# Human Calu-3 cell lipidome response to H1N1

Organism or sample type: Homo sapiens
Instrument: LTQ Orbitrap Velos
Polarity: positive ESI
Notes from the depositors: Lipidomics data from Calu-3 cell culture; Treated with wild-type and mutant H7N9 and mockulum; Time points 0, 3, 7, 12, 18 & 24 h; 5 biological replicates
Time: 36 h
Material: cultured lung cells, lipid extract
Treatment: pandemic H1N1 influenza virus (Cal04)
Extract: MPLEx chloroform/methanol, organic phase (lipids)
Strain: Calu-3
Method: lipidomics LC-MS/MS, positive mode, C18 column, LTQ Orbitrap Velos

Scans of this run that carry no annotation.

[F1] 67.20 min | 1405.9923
1388.307: 100, 1369.361: 31, 1359.972: 22, 1347.867: 20, 1267.500: 56, 1259.630: 29, 1237.527: 32, 1233.634: 24, 1177.877: 35, 1167.184: 23, 952.608: 29, 818.618: 22, 801.871: 30, 790.334: 21

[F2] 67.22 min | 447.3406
438.300: 3, 430.284: 9, 429.403: 20, 405.404: 5, 307.169: 31, 295.284: 2, 289.713: 2, 289.046: 100, 148.954: 7, 141.042: 58, 99.119: 11, 85.114: 11

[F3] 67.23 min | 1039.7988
1022.103: 100, 1021.251: 77, 1010.033: 26, 1003.504: 45, 1002.163: 25, 982.377: 37, 851.758: 33, 756.778: 51, 715.450: 53, 591.655: 53, 489.435: 26, 450.136: 25, 390.061: 29, 329.023: 32

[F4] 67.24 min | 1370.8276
1354.180: 43, 1353.208: 77, 1326.499: 36, 1320.999: 43, 1312.192: 68, 1311.222: 59, 1277.336: 38, 1248.177: 100, 1207.660: 33, 1189.198: 40, 887.059: 42, 870.636: 48, 825.511: 52, 797.112: 41

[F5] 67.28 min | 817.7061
801.927: 7, 800.673: 5, 799.984: 12, 799.273: 5, 719.700: 5, 693.708: 15, 671.818: 18, 606.300: 5, 553.805: 4, 535.517: 5, 534.407: 6, 490.470: 6, 184.965: 9, 184.041: 100

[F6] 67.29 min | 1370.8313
1358.929: 16, 1354.350: 57, 1353.366: 100, 1352.225: 54, 1300.061: 40, 1290.936: 14, 1229.153: 17, 1197.579: 19, 1188.681: 23, 1101.024: 21, 1077.610: 19, 918.385: 37, 854.919: 16, 487.390: 17

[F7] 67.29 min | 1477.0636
1297.182: 5, 1268.443: 7, 796.517: 4, 781.576: 4, 604.539: 4, 602.514: 38, 601.509: 37, 600.503: 6, 278.938: 6, 274.965: 100, 256.954: 8, 137.131: 4, 121.151: 4, 95.084: 5

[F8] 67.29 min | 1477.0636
900.611: 6, 899.523: 8, 882.451: 6, 881.642: 5, 878.461: 9, 877.561: 20, 876.517: 81, 875.524: 100, 874.529: 19, 873.564: 21, 856.576: 5, 603.684: 9, 602.547: 29, 601.569: 42

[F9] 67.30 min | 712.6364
523.465: 14, 495.434: 43, 467.403: 55, 439.372: 34, 239.233: 8, 211.203: 21, 183.172: 25, 155.141: 13, 137.131: 14, 123.115: 29, 111.115: 11, 109.100: 71, 97.100: 21, 95.084: 100

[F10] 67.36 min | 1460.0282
1446.926: 27, 1441.897: 100, 1425.903: 36, 1424.322: 26, 1403.835: 26, 1299.116: 27, 1203.206: 31, 1065.497: 27, 885.742: 41, 881.276: 40, 879.833: 34, 856.562: 34, 853.855: 31, 842.790: 25

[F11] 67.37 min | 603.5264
265.249: 11, 247.239: 8, 163.146: 8, 149.130: 23, 137.131: 8, 135.115: 54, 123.115: 22, 121.100: 61, 111.115: 20, 109.100: 59, 107.084: 27, 97.100: 46, 95.084: 100, 93.069: 33

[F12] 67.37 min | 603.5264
585.681: 7, 547.599: 9, 530.617: 6, 529.504: 32, 321.271: 48, 267.149: 4, 266.306: 8, 265.288: 100, 247.248: 22, 191.191: 5, 165.151: 5, 151.155: 5, 149.092: 12, 135.139: 7
